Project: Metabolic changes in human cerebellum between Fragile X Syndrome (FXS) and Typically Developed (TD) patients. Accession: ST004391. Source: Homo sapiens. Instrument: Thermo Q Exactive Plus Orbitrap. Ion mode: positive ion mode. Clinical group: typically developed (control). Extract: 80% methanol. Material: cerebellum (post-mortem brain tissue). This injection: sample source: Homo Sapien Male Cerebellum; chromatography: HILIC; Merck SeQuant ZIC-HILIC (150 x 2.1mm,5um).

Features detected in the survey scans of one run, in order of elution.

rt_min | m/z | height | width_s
3.01 | 122.097 | 2.7e4 | 34
3.01 | 174.149 | 2.2e4 | 9
3.01 | 610.576 | 2.1e4 | 10
3.03 | 445.335 | 2.5e4 | 34
3.06 | 118.069 | 1.4e5 | 16
3.06 | 245.070 | 7.1e4 | 10
3.06 | 88.073 | 4.1e4 | 145
3.06 | 213.127 | 2.8e4 | 28
3.06 | 223.015 | 2.3e4 | 15
3.08 | 192.069 | 1.9e5 | 26
3.08 | 144.066 | 1.0e5 | 23
3.08 | 120.102 | 4.2e4 | 126
3.08 | 824.768 | 4.0e4 | 85
3.08 | 113.112 | 3.2e4 | 19
3.08 | 686.201 | 2.8e4 | 10
3.08 | 200.201 | 2.4e4 | 12
3.10 | 285.181 | 4.8e4 | 45
3.10 | 336.311 | 3.0e4 | 127
3.10 | 211.200 | 2.7e4 | 23
3.10 | 272.258 | 2.6e4 | 37
3.10 | 206.083 | 2.4e4 | 10
3.10 | 796.738 | 1.8e4 | 7
3.13 | 190.050 | 7.2e4 | 22
3.13 | 242.131 | 4.2e4 | 29
3.13 | 332.331 | 2.8e4 | 66
3.13 | 151.087 | 2.5e4 | 23
3.13 | 182.085 | 2.4e4 | 29
3.15 | 79.022 | 1.0e5 | 15
3.15 | 880.831 | 5.2e4 | 116
3.15 | 174.058 | 3.5e4 | 26
3.15 | 697.653 | 3.1e4 | 56
3.15 | 116.962 | 2.9e4 | 32
3.18 | 203.184 | 5.1e4 | 22
3.18 | 277.118 | 3.9e4 | 18
3.18 | 640.587 | 3.1e4 | 44
3.18 | 308.280 | 2.8e4 | 38
3.18 | 392.287 | 2.2e4 | 18
3.20 | 80.050 | 1.4e5 | 13
3.20 | 119.061 | 9.6e4 | 10
3.20 | 130.086 | 9.3e4 | 54
3.20 | 310.176 | 9.2e4 | 31
3.20 | 174.007 | 5.0e4 | 99
3.20 | 933.506 | 3.9e4 | 23
3.20 | 122.085 | 3.3e4 | 12
3.20 | 128.144 | 3.3e4 | 116
3.20 | 235.119 | 3.3e4 | 13
3.20 | 216.123 | 3.2e4 | 123
3.20 | 127.123 | 3.1e4 | 88
3.20 | 126.103 | 2.8e4 | 47
3.20 | 87.056 | 2.7e4 | 15
3.20 | 150.091 | 2.6e4 | 61
3.20 | 195.088 | 2.5e4 | 40
3.20 | 131.997 | 2.3e4 | 26
3.20 | 565.566 | 2.1e4 | 15
3.20 | 227.176 | 2.1e4 | 10
3.23 | 96.045 | 7.6e4 | 16
3.23 | 164.082 | 6.8e4 | 9
3.23 | 112.018 | 5.4e4 | 13
3.23 | 920.495 | 4.3e4 | 37
3.23 | 73.077 | 3.8e4 | 123
3.23 | 156.102 | 3.6e4 | 133
3.23 | 180.102 | 3.5e4 | 132
3.23 | 172.146 | 2.6e4 | 20
3.23 | 140.082 | 2.5e4 | 16
3.23 | 388.254 | 2.4e4 | 20
3.23 | 173.165 | 2.1e4 | 18
3.25 | 89.073 | 2.8e4 | 20
3.25 | 256.175 | 2.5e4 | 16
3.27 | 172.097 | 1.3e5 | 31
3.27 | 136.039 | 1.0e5 | 12
3.27 | 144.066 | 6.7e4 | 7
3.27 | 123.070 | 5.9e4 | 6
3.27 | 504.265 | 5.6e4 | 32
3.27 | 167.093 | 5.2e4 | 18
3.27 | 352.153 | 4.0e4 | 7
3.27 | 79.042 | 3.1e4 | 47
3.27 | 97.040 | 3.0e4 | 34
3.27 | 93.041 | 2.9e4 | 78
3.27 | 172.112 | 2.9e4 | 61
3.27 | 667.642 | 2.7e4 | 37
3.27 | 150.007 | 2.4e4 | 10
3.27 | 423.183 | 2.3e4 | 6
3.30 | 154.050 | 1.1e5 | 13
3.30 | 177.066 | 7.0e4 | 10
3.30 | 934.010 | 3.7e4 | 13
3.30 | 179.126 | 3.4e4 | 60
3.30 | 180.159 | 2.9e4 | 26
3.30 | 212.109 | 2.7e4 | 35
3.32 | 150.078 | 6.4e4 | 12
3.32 | 144.102 | 3.1e4 | 59
3.32 | 170.093 | 2.7e4 | 15
3.32 | 204.123 | 2.5e4 | 22
3.32 | 343.189 | 2.3e4 | 13
3.32 | 138.091 | 1.8e4 | 15
3.35 | 919.492 | 5.6e4 | 29
3.35 | 74.095 | 5.1e4 | 37
3.35 | 164.067 | 2.8e4 | 18
3.35 | 143.118 | 2.6e4 | 22
3.35 | 208.133 | 2.4e4 | 23
3.35 | 133.064 | 2.0e4 | 7
3.37 | 212.106 | 6.7e4 | 47
3.37 | 188.092 | 5.4e4 | 32
3.37 | 205.064 | 4.1e4 | 16
3.37 | 196.154 | 3.2e4 | 12
3.37 | 377.229 | 2.4e4 | 19
3.37 | 111.044 | 2.2e4 | 12
3.37 | 126.991 | 2.1e4 | 10
3.40 | 277.085 | 2.3e5 | 10
3.40 | 247.173 | 1.0e5 | 20
3.40 | 203.139 | 8.8e4 | 31
3.40 | 85.011 | 6.4e4 | 18
3.40 | 249.054 | 4.9e4 | 9
3.40 | 176.038 | 4.1e4 | 39
3.40 | 363.224 | 3.8e4 | 32
3.40 | 182.085 | 3.1e4 | 18
3.40 | 461.181 | 3.0e4 | 9
3.40 | 157.994 | 2.9e4 | 76
3.40 | 223.119 | 2.6e4 | 23
3.40 | 119.126 | 2.5e4 | 7
3.40 | 262.074 | 2.3e4 | 16
3.40 | 466.410 | 1.9e4 | 10
3.42 | 170.118 | 6.1e4 | 37
3.42 | 134.081 | 5.2e4 | 50
3.42 | 398.159 | 4.2e4 | 10
3.42 | 213.127 | 2.8e4 | 23
3.42 | 302.196 | 2.0e4 | 19
3.45 | 131.016 | 5.5e4 | 18
3.45 | 102.038 | 4.7e4 | 20
3.45 | 417.315 | 2.1e4 | 9
3.47 | 233.149 | 5.2e4 | 31
3.47 | 265.155 | 4.5e4 | 37
3.47 | 171.100 | 2.8e4 | 18
3.47 | 152.107 | 2.8e4 | 70
3.47 | 245.150 | 2.8e4 | 10
3.47 | 115.954 | 2.5e4 | 73
3.47 | 142.142 | 2.0e4 | 13
3.49 | 247.144 | 4.6e4 | 29
3.49 | 153.091 | 3.5e4 | 34
3.49 | 183.186 | 3.0e4 | 29
3.49 | 197.154 | 2.5e4 | 9
3.49 | 155.107 | 2.4e4 | 41
3.49 | 202.144 | 2.4e4 | 13
3.49 | 183.102 | 2.3e4 | 13
3.52 | 270.155 | 4.9e4 | 39
3.52 | 200.201 | 2.9e4 | 9
3.52 | 103.087 | 2.7e4 | 47
3.52 | 112.018 | 2.6e4 | 12
3.54 | 128.082 | 1.5e5 | 16
3.54 | 150.058 | 5.8e4 | 19
3.54 | 198.113 | 3.0e4 | 15
3.54 | 156.158 | 2.9e4 | 56
3.54 | 180.067 | 2.9e4 | 73
3.54 | 304.300 | 2.8e4 | 25
3.54 | 159.157 | 2.4e4 | 23
3.54 | 211.200 | 2.3e4 | 28
3.54 | 209.069 | 2.0e4 | 12
3.54 | 168.066 | 1.6e4 | 10
3.57 | 253.128 | 6.4e4 | 37
3.57 | 158.173 | 5.2e4 | 29
3.57 | 117.139 | 3.7e4 | 83
3.57 | 200.013 | 2.2e4 | 29
3.57 | 87.056 | 2.1e4 | 16
3.57 | 227.175 | 2.0e4 | 10
3.59 | 206.083 | 2.7e4 | 9
3.59 | 139.087 | 2.1e4 | 22
3.59 | 154.123 | 2.0e4 | 10
3.59 | 198.124 | 1.9e4 | 16
3.62 | 122.085 | 6.2e4 | 6
3.62 | 113.112 | 5.2e4 | 18
3.62 | 122.096 | 4.6e4 | 34
3.62 | 117.066 | 2.5e4 | 51
3.62 | 156.077 | 2.0e4 | 13
3.64 | 142.086 | 1.6e5 | 7
3.64 | 134.081 | 6.6e4 | 12
3.64 | 244.154 | 5.4e4 | 28
3.64 | 753.518 | 3.1e4 | 51
3.64 | 556.442 | 3.1e4 | 76
3.64 | 810.753 | 2.5e4 | 51
3.64 | 187.108 | 2.2e4 | 22
3.64 | 640.587 | 2.1e4 | 13
3.64 | 211.169 | 2.0e4 | 12
3.64 | 204.087 | 1.9e4 | 12
3.67 | 533.540 | 3.4e4 | 101
3.67 | 520.313 | 2.5e4 | 35
3.69 | 139.050 | 1.8e5 | 21
3.69 | 121.040 | 1.5e5 | 18
3.69 | 340.268 | 3.6e4 | 126
3.69 | 124.076 | 3.2e4 | 29
3.69 | 138.066 | 2.2e4 | 21
3.69 | 611.184 | 2.2e4 | 19
3.69 | 236.073 | 1.8e4 | 12
3.71 | 154.061 | 1.1e5 | 18
3.71 | 119.090 | 4.4e4 | 107
3.71 | 122.086 | 3.1e4 | 22
3.71 | 212.165 | 2.7e4 | 31
3.71 | 115.095 | 2.3e4 | 56
3.74 | 152.071 | 8.0e4 | 18
3.74 | 112.051 | 5.2e4 | 22
3.74 | 74.102 | 4.2e4 | 21
3.74 | 98.985 | 3.3e4 | 18
3.74 | 200.201 | 2.7e4 | 15
3.74 | 114.055 | 2.6e4 | 12
3.74 | 190.050 | 2.6e4 | 35
3.74 | 253.118 | 2.5e4 | 16
3.74 | 173.165 | 2.3e4 | 13
3.74 | 577.469 | 1.9e4 | 13
3.76 | 286.103 | 8.9e4 | 19
3.76 | 134.081 | 6.8e4 | 18
3.76 | 162.907 | 3.3e4 | 75
3.76 | 838.784 | 3.1e4 | 34
3.76 | 168.102 | 2.2e4 | 12
3.76 | 141.983 | 1.6e4 | 9
3.79 | 160.097 | 5.4e4 | 34
3.79 | 881.835 | 3.5e4 | 100
3.79 | 153.091 | 2.5e4 | 19
3.79 | 151.087 | 2.4e4 | 26
3.81 | 105.111 | 2.9e4 | 29
3.81 | 669.622 | 2.4e4 | 40
3.84 | 122.086 | 3.2e4 | 16
3.84 | 237.196 | 2.9e4 | 45
3.84 | 853.803 | 2.7e4 | 31
3.84 | 133.064 | 2.4e4 | 18
3.84 | 89.073 | 2.1e4 | 15
3.84 | 244.133 | 2.0e4 | 7
3.86 | 229.155 | 2.0e5 | 40
3.86 | 377.145 | 1.0e5 | 19
3.86 | 206.067 | 3.5e4 | 83
3.86 | 294.206 | 2.7e4 | 34
3.86 | 388.254 | 2.6e4 | 19
3.86 | 344.228 | 2.4e4 | 45
3.86 | 286.274 | 2.1e4 | 10
3.86 | 377.229 | 1.9e4 | 13
3.86 | 242.114 | 1.7e4 | 13
3.88 | 168.066 | 1.2e5 | 15
3.88 | 150.055 | 8.4e4 | 13
3.88 | 908.862 | 5.0e4 | 98
3.88 | 338.138 | 4.8e4 | 9
3.88 | 124.040 | 4.1e4 | 23
3.88 | 240.102 | 3.8e4 | 21
3.88 | 290.269 | 3.2e4 | 63
3.88 | 221.074 | 2.8e4 | 23
3.88 | 392.288 | 2.4e4 | 38
3.88 | 297.058 | 2.2e4 | 23
3.88 | 850.784 | 2.2e4 | 22
3.88 | 119.126 | 2.1e4 | 16
3.88 | 403.299 | 2.1e4 | 15
3.88 | 155.047 | 1.7e4 | 10
3.91 | 283.104 | 1.1e5 | 21
3.91 | 796.738 | 3.0e4 | 23
3.91 | 153.139 | 2.7e4 | 56
3.91 | 134.060 | 2.4e4 | 15
3.91 | 164.136 | 2.3e4 | 31
3.91 | 84.064 | 2.2e4 | 26
3.93 | 171.100 | 2.9e4 | 18
3.93 | 137.025 | 2.6e4 | 29
3.96 | 313.134 | 5.6e4 | 19
3.96 | 230.158 | 3.0e4 | 29
3.96 | 154.134 | 2.7e4 | 48
3.96 | 300.202 | 2.4e4 | 26
3.96 | 111.044 | 2.3e4 | 32
3.96 | 258.243 | 2.2e4 | 25
3.98 | 370.233 | 2.4e4 | 51
4.01 | 253.118 | 2.6e4 | 12
4.01 | 610.577 | 2.2e4 | 19
4.01 | 129.066 | 2.0e4 | 7
4.03 | 180.088 | 8.5e4 | 21
4.03 | 247.144 | 7.0e4 | 19
4.03 | 113.035 | 5.6e4 | 10
4.03 | 417.315 | 2.9e4 | 13
4.03 | 332.331 | 2.6e4 | 12
4.03 | 137.107 | 2.6e4 | 61
4.03 | 356.280 | 2.2e4 | 10
4.03 | 278.211 | 1.8e4 | 10
4.06 | 145.097 | 3.7e4 | 45
4.06 | 400.378 | 2.7e4 | 19
4.06 | 165.102 | 2.4e4 | 22
4.06 | 294.228 | 2.3e4 | 51
4.06 | 130.106 | 2.3e4 | 57
4.06 | 212.109 | 2.1e4 | 7
4.06 | 193.123 | 2.1e4 | 34
4.08 | 313.085 | 1.8e5 | 20
4.08 | 189.123 | 1.5e5 | 32
4.08 | 150.113 | 1.2e5 | 23
4.08 | 183.186 | 2.8e4 | 28
4.08 | 230.175 | 2.7e4 | 82
4.08 | 127.123 | 2.7e4 | 31
4.08 | 168.102 | 2.4e4 | 10
4.10 | 209.102 | 8.4e4 | 31
4.10 | 74.099 | 5.6e4 | 37
4.10 | 88.079 | 4.4e4 | 53
4.10 | 122.085 | 3.9e4 | 31
4.10 | 240.142 | 2.7e4 | 23
4.10 | 138.066 | 2.2e4 | 26
4.10 | 505.509 | 2.2e4 | 19
4.10 | 200.165 | 2.0e4 | 16
4.13 | 358.143 | 9.6e4 | 22
4.13 | 289.139 | 3.2e4 | 26
4.13 | 195.088 | 3.1e4 | 22
4.13 | 162.058 | 2.4e4 | 13
4.13 | 155.107 | 2.2e4 | 12
4.13 | 198.149 | 1.9e4 | 19
4.13 | 208.133 | 1.9e4 | 23
4.13 | 251.981 | 1.9e4 | 13
4.15 | 251.054 | 4.4e4 | 39
4.15 | 287.081 | 3.8e4 | 70
4.15 | 236.092 | 3.6e4 | 16
4.18 | 116.962 | 4.5e4 | 29
4.18 | 150.007 | 2.9e4 | 29
4.18 | 172.146 | 2.9e4 | 29
4.18 | 180.159 | 2.8e4 | 28
4.18 | 242.175 | 2.7e4 | 45
4.18 | 314.089 | 2.7e4 | 13
4.18 | 366.139 | 2.3e4 | 19
4.18 | 87.045 | 2.1e4 | 15
4.18 | 74.090 | 1.7e4 | 20
4.20 | 124.087 | 5.9e4 | 69
4.20 | 339.177 | 3.5e4 | 12
4.20 | 227.103 | 2.9e4 | 18
4.20 | 252.075 | 2.3e4 | 10
4.20 | 155.047 | 2.2e4 | 13
4.20 | 190.126 | 2.1e4 | 23
4.20 | 157.984 | 1.8e4 | 23
4.23 | 143.154 | 2.1e5 | 53
4.23 | 187.108 | 9.6e4 | 13
4.23 | 289.033 | 6.3e4 | 15
4.23 | 273.059 | 5.5e4 | 12
4.23 | 372.151 | 4.5e4 | 13
4.23 | 378.187 | 4.2e4 | 16
4.23 | 160.043 | 4.2e4 | 22
4.23 | 205.086 | 3.8e4 | 129
4.23 | 160.901 | 3.5e4 | 121
4.23 | 79.042 | 2.9e4 | 37
4.23 | 145.170 | 2.6e4 | 47
4.23 | 115.095 | 2.5e4 | 26
4.23 | 280.129 | 2.1e4 | 18
4.25 | 169.097 | 1.2e5 | 15
4.25 | 219.134 | 1.1e5 | 26
4.25 | 302.171 | 1.0e5 | 18
4.25 | 269.161 | 6.6e4 | 26
4.25 | 479.192 | 4.0e4 | 16
4.25 | 128.144 | 3.4e4 | 26
4.25 | 226.180 | 3.0e4 | 34
4.25 | 171.085 | 2.8e4 | 16
4.25 | 255.098 | 2.7e4 | 12
4.25 | 304.300 | 2.6e4 | 15
4.25 | 114.055 | 2.3e4 | 6
4.25 | 118.069 | 1.7e4 | 10
4.28 | 178.053 | 2.0e5 | 19
4.28 | 176.038 | 4.3e4 | 20
4.28 | 285.200 | 3.9e4 | 113
4.28 | 276.180 | 3.8e4 | 25
4.28 | 295.069 | 3.3e4 | 9
4.28 | 98.985 | 3.0e4 | 34
4.28 | 149.096 | 1.7e4 | 15
4.30 | 513.219 | 5.0e4 | 9
4.30 | 753.518 | 2.9e4 | 16
4.30 | 131.997 | 2.9e4 | 19
4.30 | 201.123 | 2.3e4 | 10
4.30 | 150.027 | 2.2e4 | 34
4.30 | 199.170 | 1.9e4 | 13
4.32 | 258.110 | 1.2e5 | 16
4.32 | 504.265 | 7.7e4 | 13
4.32 | 144.928 | 4.8e4 | 132
4.32 | 117.139 | 3.6e4 | 48
4.35 | 148.043 | 1.7e5 | 15
4.35 | 134.081 | 5.3e4 | 28
4.35 | 260.160 | 5.2e4 | 25
4.35 | 188.092 | 3.6e4 | 29
4.35 | 666.468 | 3.5e4 | 56
4.35 | 192.986 | 3.2e4 | 6
4.35 | 225.196 | 2.9e4 | 16
4.35 | 256.176 | 2.5e4 | 47
4.35 | 234.057 | 1.9e4 | 6
4.35 | 245.149 | 1.9e4 | 13
4.35 | 168.123 | 1.8e4 | 19
4.37 | 239.981 | 4.1e4 | 9
4.37 | 126.066 | 2.4e4 | 45
4.37 | 208.134 | 2.0e4 | 12
4.40 | 114.111 | 2.3e5 | 12
4.40 | 112.051 | 9.4e4 | 18
4.40 | 212.104 | 6.1e4 | 32
4.40 | 252.049 | 3.7e4 | 76
4.40 | 272.258 | 2.7e4 | 63
4.40 | 174.149 | 2.1e4 | 10
4.40 | 141.984 | 2.0e4 | 15
4.40 | 611.184 | 1.9e4 | 31
4.42 | 247.111 | 3.5e4 | 19
4.42 | 137.025 | 2.5e4 | 13
4.42 | 107.061 | 1.9e4 | 15
4.45 | 292.103 | 7.5e4 | 33
4.45 | 136.056 | 4.0e4 | 6
4.45 | 272.096 | 2.9e4 | 9
4.45 | 317.117 | 2.8e4 | 6
4.45 | 201.160 | 2.7e4 | 15
4.45 | 140.082 | 2.5e4 | 41
4.45 | 223.119 | 2.3e4 | 10
4.45 | 133.064 | 2.2e4 | 15
4.47 | 212.087 | 7.9e4 | 31
4.47 | 221.116 | 5.9e4 | 17
4.47 | 347.149 | 5.3e4 | 10
